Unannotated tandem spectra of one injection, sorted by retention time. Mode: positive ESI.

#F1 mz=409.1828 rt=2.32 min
108.0524 132
109.0650 86
109.0980 97
120.0406 100
121.1012 92
133.1070 97
136.0564 97
139.0406 94
147.0414 97
148.1228 100
160.0528 97
164.0595 118
172.0293 94
184.0745 178
202.0975 86
207.0648 94
211.0573 86
227.1342 108
230.0608 86
241.1383 172
242.1422 102
243.0802 86
252.0696 89
260.1487 97
276.1455 148
277.1817 97
278.1087 100
278.1586 627
279.1661 197
280.1903 89
283.0476 89
293.9147 97
299.9094 94
348.0994 132
387.1268 92
409.1813 999

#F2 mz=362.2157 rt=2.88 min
81.0336 47
95.0525 35
97.0656 23
103.0564 25
109.0295 25
109.1070 24
110.0382 26
125.0619 24
137.0602 22
140.0478 104
141.0561 39
142.0304 25
153.0567 24
155.0711 29
162.0656 36
163.0799 27
167.0716 56
171.0690 39
181.0500 999
181.0844 42
181.1476 21
182.0534 133
183.0606 25
191.1076 25
199.0612 36

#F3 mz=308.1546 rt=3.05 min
105.0714 284
109.1016 500
112.9928 276
119.1497 276
123.0882 465
124.9909 483
125.0599 396
127.1194 319
133.1012 344
145.1020 483
147.0825 448
148.0693 465
149.0964 319
150.0703 370
153.0712 336
156.9663 301
157.1060 439
163.0367 284
163.1094 284
166.0818 362
171.1135 422
177.0329 310
181.0484 284
188.9873 327
191.1421 319
205.1203 319
211.1149 284
232.1129 353
237.0937 293
245.0742 370
263.1079 620
289.1389 439
291.1597 319
293.2046 293
306.1766 405
308.1521 999

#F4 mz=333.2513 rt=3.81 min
94.0729 235
99.0805 261
105.0368 261
108.1061 241
111.0842 275
119.0878 355
123.0835 349
125.0597 684
126.0639 442
128.0619 288
137.0605 382
145.1046 288
149.0595 315
151.0770 315
156.0942 248
161.0594 315
163.1079 302
167.0741 449
169.1058 402
171.0796 235
174.1302 241
175.1108 738
180.0770 248
180.1091 315
181.0601 442
192.1041 275
209.1176 476
210.1208 999
211.1351 342
215.1433 295
224.0470 241
228.0749 349
239.0648 302
283.0672 248
285.0744 255
331.1268 241

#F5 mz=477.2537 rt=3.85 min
93.0724 90
99.0825 153
109.1035 73
111.0474 95
111.0823 85
117.0730 73
123.0802 75
133.0995 82
137.0948 75
143.0849 90
151.0403 107
163.1145 80
167.1062 110
179.0710 85
196.1352 82
203.0724 93
212.0691 80
231.1733 90
233.1529 115
237.1153 102
245.1409 78
249.1483 188
251.1304 75
251.1614 999
252.1637 198
267.1532 100
269.1395 90
271.1209 83
305.1796 75
309.1672 97
326.1126 75
415.2448 75
419.2108 82
475.2317 80
475.2731 83
477.2468 295

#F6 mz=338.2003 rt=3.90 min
85.0302 294
86.0358 285
93.0770 375
113.0627 285
113.0987 294
119.0520 303
120.0470 303
121.0989 330
123.0482 375
123.0792 731
127.1149 285
133.0580 294
133.1393 357
136.0779 428
143.0528 303
149.0961 285
151.0404 330
153.0909 491
155.1136 348
159.1177 303
159.1369 312
161.0569 321
161.0963 303
167.0705 339
168.1051 357
173.1279 285
191.1095 446
192.9695 321
193.0967 375
233.1639 562
245.0700 303
249.1477 455
319.1882 526
320.1835 392
336.1930 437
338.2006 999

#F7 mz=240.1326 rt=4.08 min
77.0401 105
91.0534 57
95.0463 76
97.0425 50
105.0347 999
105.0710 94
106.0391 126
107.0425 80
119.0869 48
121.0178 63
124.0510 63
149.0986 63
150.1411 63
153.0959 63
163.0757 239
167.0199 67
168.9920 78
179.0943 65
193.0387 73
194.1526 111
221.1166 52

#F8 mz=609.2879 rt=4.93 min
91.0555 162
95.0868 153
109.0633 115
109.1024 134
119.0888 136
123.0825 219
125.0953 280
138.0994 117
149.0937 111
151.0754 145
167.1034 145
184.0720 119
189.1097 206
193.1251 149
207.0994 113
209.0819 198
211.1007 113
213.1127 179
214.1151 115
227.1278 306
228.1333 176
245.1386 113
275.1956 113
287.1594 140
294.1411 113
307.1532 115
335.1871 136
385.2134 111
421.1811 176
423.1956 274
589.3282 113
606.3978 213
607.3181 259
607.3366 317
607.3848 202
609.2868 999

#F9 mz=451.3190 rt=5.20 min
94.0769 52
123.1155 71
125.0979 52
127.0746 69
129.0555 51
131.0918 51
151.1482 49
163.0725 54
181.1220 72
191.1041 62
194.1399 54
195.1000 49
197.1219 52
198.0821 60
203.1450 59
205.1269 77
212.2102 51
225.1068 49
241.1930 63
243.1809 55
252.1264 59
257.1589 52
263.1762 86
265.0663 51
268.2639 999
269.2675 222
271.2786 51
275.1397 57
276.2043 55
291.1940 51
307.1523 51
315.2084 57
358.1958 59
393.9822 51
449.2425 123
449.2844 327

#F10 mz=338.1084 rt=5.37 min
79.0589 298
81.0711 202
91.0566 289
93.0688 281
93.1097 272
105.0372 202
109.0657 237
123.0825 342
123.1116 342
131.0357 263
135.1186 281
145.1013 403
152.1461 342
153.0952 368
168.0560 281
169.0773 254
175.1487 263
177.0461 316
179.1045 237
181.0189 281
181.0891 219
193.1687 333
237.1521 263
243.0232 175
245.0727 237
274.0603 263
289.0626 333
338.1080 999

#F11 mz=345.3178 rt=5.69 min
91.0468 21
98.9776 21
123.0792 31
135.1163 28
155.0710 20
255.2317 999
256.2361 173
282.2419 24
282.2792 156
283.2839 85

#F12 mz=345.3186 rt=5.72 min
81.0749 35
87.0923 23
90.0908 25
91.0552 29
93.0719 32
95.0860 54
97.1016 43
99.0370 33
105.1083 33
111.0432 29
119.0842 24
121.1062 25
127.1105 30
130.9354 25
133.1006 28
135.1136 26
141.1277 25
159.0816 28
183.0610 27
191.1811 25
203.1391 28
214.1232 30
217.0795 27
253.1205 29
255.1487 25
255.2323 999
256.2364 228
257.2014 25
257.2383 28
269.1278 25
281.2243 25
282.2802 219
283.2849 97
287.0449 35
299.1542 29
326.3072 51

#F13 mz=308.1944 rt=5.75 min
91.0565 163
92.0566 112
93.0655 76
95.0865 71
105.0726 217
107.0900 69
109.1043 105
111.0432 92
121.0308 84
121.0660 127
123.0458 122
123.0858 87
126.1039 64
132.0589 87
132.9598 84
147.0774 84
148.0754 61
149.0985 97
165.0895 293
166.0938 140
171.0172 138
175.1102 71
179.1115 82
193.1216 999
193.1765 97
194.1272 112
195.0971 105
212.2386 87
213.2332 127
214.2350 97
222.1109 110
245.1802 54
263.0532 79
275.1428 125
289.1134 82
306.3074 56

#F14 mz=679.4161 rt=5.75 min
95.0871 94
107.0889 119
109.1031 66
121.1018 72
125.0973 92
149.1355 69
153.1320 69
156.1515 59
165.1302 76
167.1044 70
173.0985 76
173.1340 67
177.1274 61
184.0721 160
189.1142 100
207.1366 74
209.1166 113
215.1404 62
223.1372 94
227.1288 235
228.1318 61
233.1504 72
239.1411 66
245.1391 84
255.1646 61
269.1339 62
317.2099 67
335.1871 65
421.2484 67
423.3245 61
449.2990 59
461.2147 59
515.3191 116
516.3226 116
677.3701 999
679.4133 348

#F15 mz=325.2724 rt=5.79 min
76.9240 107
83.0768 121
91.0574 131
95.0903 121
107.0878 127
115.0448 117
121.0312 138
123.0439 107
135.1194 176
140.0086 134
142.0756 107
149.0111 127
151.1433 114
152.0624 796
153.0706 551
154.0750 107
165.0712 124
168.0565 313
169.0662 155
171.0808 193
176.0566 138
190.0896 145
195.0768 110
214.1117 124
215.0307 393
223.1301 134
228.0941 531
229.1004 320
233.0361 999
234.0398 114
237.0756 110
250.0405 107
250.9420 124
251.0460 520
281.2935 155
323.2995 110

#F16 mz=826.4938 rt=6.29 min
107.0848 40
135.1185 39
171.1006 48
177.1274 41
183.1048 49
184.0733 52
189.1131 255
190.1113 42
191.1062 51
225.1171 50
227.1289 999
228.1336 187
229.1371 62
239.2383 88
245.1391 996
246.1407 223
273.2138 46
283.2665 42
284.3313 74
311.2187 47
313.2746 936
314.2766 262
379.2109 49
395.2678 42
421.2008 53
441.2593 68
483.3681 596
484.3735 174
485.3770 69
501.2826 44
557.3139 40
621.3313 46
823.4702 52
823.4891 59
824.4766 51
826.4962 42

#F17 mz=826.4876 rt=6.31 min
97.1024 45
125.0972 124
135.0820 39
139.1110 34
143.1082 48
153.0944 48
167.1063 36
171.0999 65
184.0740 71
189.1141 339
190.1170 41
199.0969 33
217.1599 31
227.1284 988
228.1297 247
239.2368 74
240.2478 36
244.1742 39
245.1382 999
246.1101 36
246.1438 144
293.2080 31
313.2735 918
314.2767 257
375.2102 39
408.2630 34
449.3034 32
483.3644 491
484.3684 266
485.3747 34
487.2439 45
810.5236 33
823.3997 46
823.4692 76
823.7114 32
824.4475 46

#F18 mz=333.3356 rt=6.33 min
85.0890 45
91.0559 960
91.0850 38
92.0596 52
92.1132 51
93.0713 75
95.0898 43
104.0545 32
105.0339 34
105.0696 36
107.0769 44
119.0847 186
132.0704 38
133.1069 40
136.1151 46
145.1038 36
147.0871 44
189.0480 30
212.2341 23
225.1670 29
236.8886 37
240.2685 999
241.2717 260
242.2605 29
242.2717 24
278.1670 38
331.1962 27
333.3343 296

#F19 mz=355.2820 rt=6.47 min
93.0713 81
97.1063 81
100.1121 81
109.1040 65
121.0704 72
123.1212 74
125.0622 72
128.9854 67
131.0266 88
133.1000 135
135.1188 88
163.1207 70
182.1111 81
184.1431 67
203.1745 70
209.1347 74
215.1721 45
243.2090 54
259.1501 90
269.2485 65
283.2613 54
309.3208 157
324.3202 164
353.3524 999
355.2831 418

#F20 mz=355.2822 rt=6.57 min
93.0713 97
123.1256 85
135.1156 77
139.1135 85
146.0408 117
151.1310 87
153.0885 77
159.1122 67
171.0381 85
181.1342 75
191.1481 80
200.0910 97
231.1523 75
269.2226 102
283.1244 80
283.2676 135
293.2012 60
297.2732 80
309.3322 65
310.3089 50
324.3215 112
338.3387 65
353.2034 52
353.3522 999
355.2826 576

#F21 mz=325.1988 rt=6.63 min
184.2057 77
186.2223 999
187.2252 81

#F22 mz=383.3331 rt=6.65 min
81.0684 64
95.0884 133
102.0903 51
106.0886 62
109.0940 51
110.1114 69
119.0839 54
120.1052 94
121.1072 57
123.0800 56
139.0934 57
147.0823 54
153.0884 71
161.1363 59
163.0724 72
168.1438 54
179.1483 61
182.1541 52
183.0933 64
189.1681 61
208.2083 56
242.1091 51
278.2798 51
283.2646 56
295.2629 116
296.2679 62
297.2788 999
306.2780 779
307.2798 103
308.2851 101
310.3128 51
311.2845 54
324.2782 47
324.3255 687
325.3274 83
337.3270 61

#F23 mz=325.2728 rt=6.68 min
184.2064 63
186.2222 999
187.2256 84

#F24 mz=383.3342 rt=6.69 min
102.0959 122
111.0832 58
133.1026 60
134.0713 58
153.0947 45
179.0018 56
189.0477 78
189.1079 56
199.0985 45
222.1763 58
235.0440 71
283.0876 55
290.0930 71
297.2802 999
298.2805 155
306.2823 377
307.2903 44
309.2756 111
311.1466 45
311.2957 118
312.3200 47
324.3248 615
325.3277 126
333.2941 62
336.3294 80

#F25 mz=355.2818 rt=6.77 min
88.0797 37
95.0879 23
97.1044 29
109.0982 30
114.0921 29
121.1044 22
123.1190 36
135.1226 31
139.1194 30
145.1029 34
151.1188 36
153.0885 39
241.1775 34
263.2338 25
283.2601 32
309.3276 35
324.3325 54
325.3308 36
353.3525 317
355.2804 999

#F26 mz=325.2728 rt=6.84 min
184.2068 82
186.2223 999
187.2264 109

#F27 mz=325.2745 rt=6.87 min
184.2069 100
186.2225 999
187.2261 85

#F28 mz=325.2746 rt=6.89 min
184.2071 100
186.2223 999
187.2248 138

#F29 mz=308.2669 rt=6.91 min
95.0860 755
117.0680 843
135.0442 644
135.1234 999
155.0017 755
165.1108 666
180.0934 666
207.2127 777
213.0438 755
281.2848 777

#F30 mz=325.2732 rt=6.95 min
184.2067 95
186.1804 23
186.2221 999
187.1999 20
187.2256 114

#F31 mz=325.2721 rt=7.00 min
91.0511 105
95.0880 171
97.1025 105
100.1142 102
119.0869 105
121.0618 125
123.0794 195
151.1214 99
165.0929 109
184.2050 218
186.2220 999
194.9945 115
203.1816 105
236.1324 102
270.3182 89
279.1946 119
291.1498 109
300.3546 109
307.1223 109
323.3441 105

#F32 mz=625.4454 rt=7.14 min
95.0873 65
121.1028 85
123.1191 48
133.1031 61
147.1174 69
161.0984 72
179.1059 52
185.0779 67
187.1106 49
195.1081 56
199.1454 87
201.1277 66
211.0943 49
215.1437 125
227.1392 53
229.1589 155
241.1575 113
267.1751 49
281.1893 105
283.2079 109
355.2638 65
393.3165 83
393.9708 70
419.3295 136
420.3323 75
437.2156 60
437.3421 231
438.3430 50
477.9877 102
540.0098 126
541.0044 81
558.0178 76
622.0298 999
623.0311 266
623.4051 49
625.4385 96

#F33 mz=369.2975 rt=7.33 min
79.0554 80
85.0670 93
95.0502 148
95.0858 50
107.0878 135
133.0988 78
135.1202 108
147.1113 93
150.0289 100
166.9762 83
198.9855 85
201.0669 75
220.1801 78
254.2907 73
261.1898 75
268.2655 68
324.3295 140
369.2968 999

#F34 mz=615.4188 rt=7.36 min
105.0717 99
107.0848 128
110.1010 92
111.0455 92
121.1077 92
125.0938 94
129.0714 87
135.1203 94
137.1371 92
153.0947 121
173.0972 89
173.1307 94
193.1232 128
195.0997 87
215.1347 84
229.1615 101
233.1946 106
243.1796 106
261.2351 97
269.1902 89
291.1490 94
307.2513 84
314.1770 92
315.1604 113
317.1727 999
318.1775 181
319.1899 152
321.2421 87
333.1913 89
385.2457 97
410.3451 89
413.3340 113
415.2513 89
551.3598 94
613.4156 183
615.4131 454

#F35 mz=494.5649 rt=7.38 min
79.0598 36
80.0626 37
95.0899 67
97.0279 27
97.0691 34
107.0508 30
109.0653 31
122.0695 36
135.1153 27
141.0900 33
144.0671 31
165.0937 35
175.1490 42
181.1586 29
183.0936 29
184.0747 37
189.1354 36
207.1314 29
219.1384 31
219.1767 30
227.1402 27
227.1852 28
234.1173 28
248.2177 30
251.0494 30
267.2171 31
269.0366 28
289.1748 59
295.0835 28
326.0484 31
335.0782 31
339.2797 28
364.1656 29
397.3241 28
444.1603 28
494.5656 999

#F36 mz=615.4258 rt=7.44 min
93.9455 114
98.0663 104
109.1044 145
121.1049 189
139.0763 156
149.0984 93
150.1338 117
151.0771 135
173.1357 114
179.1124 130
181.1200 205
189.1142 99
207.1465 106
213.1100 96
217.1176 99
217.1587 132
247.1693 106
253.1883 112
268.2072 101
284.2614 99
299.1605 104
307.2174 96
315.1564 99
317.1247 135
317.1721 999
318.1752 361
319.1896 254
319.2322 125
321.2523 114
351.2220 109
359.2252 99
409.3430 106
612.9320 140
613.3007 112
613.4083 503
615.4198 535

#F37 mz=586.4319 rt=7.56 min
93.0752 300
97.0683 541
97.1064 400
101.0596 433
107.0858 483
126.0553 325
139.0724 291
140.1171 291
153.0566 391
153.1305 300
159.1195 291
161.0953 425
175.1059 300
189.1139 291
191.1027 366
195.0834 308
199.1291 575
201.1622 475
203.1762 358
227.1300 316
243.0895 308
261.1467 316
263.1246 391
275.1331 383
279.1567 308
283.2599 308
296.1517 291
311.2970 425
313.2753 341
317.1765 416
333.1634 375
365.1961 308
569.5301 782
570.5381 350
584.3847 999
584.8863 549

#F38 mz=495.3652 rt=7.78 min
93.0713 45
107.0384 49
109.1023 75
123.0265 44
124.0377 44
125.0996 56
145.0990 45
163.0760 45
173.1306 55
179.0658 71
179.1431 52
183.0988 86
183.1392 44
184.0729 57
189.1627 44
195.1028 49
201.1559 48
207.1008 52
209.0541 47
213.1308 51
221.1919 51
228.1586 45
239.1293 48
242.2425 45
267.1615 66
268.2990 67
270.2878 70
270.3143 172
271.3113 67
298.3485 134
309.3070 55
381.2741 148
402.6703 55
457.3808 52
493.3246 47
495.3641 999

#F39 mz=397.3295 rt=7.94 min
81.0743 79
91.0518 60
95.0533 40
95.0859 75
106.0600 69
124.0910 113
131.0883 58
135.1128 71
146.1063 54
175.0198 71
195.0945 60
261.1803 67
298.3353 61
311.2901 129
312.3054 69
397.3315 999

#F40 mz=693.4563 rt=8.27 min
97.0996 59
115.0791 72
123.1190 65
125.0983 60
147.1194 84
151.1105 59
163.1079 67
179.1218 62
184.0743 137
195.1022 60
203.1251 64
204.1282 69
209.1147 112
211.0928 106
213.1098 70
227.1292 196
267.1218 80
309.1250 65
309.2794 161
310.2793 90
311.2997 64
324.2635 84
335.1861 60
409.2187 74
410.2260 69
435.2436 64
437.2130 196
505.3518 126
507.3561 69
531.4037 69
534.3821 79
577.4019 69
649.4126 87
690.4584 176
691.4761 429
693.4543 999

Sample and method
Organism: Homo sapiens
Acquired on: maXis
Extract: methanol 100%
Clinical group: transplant recipients, chronic illness
Material: hand skin swab
Side: Left
Time: lab visit
Method: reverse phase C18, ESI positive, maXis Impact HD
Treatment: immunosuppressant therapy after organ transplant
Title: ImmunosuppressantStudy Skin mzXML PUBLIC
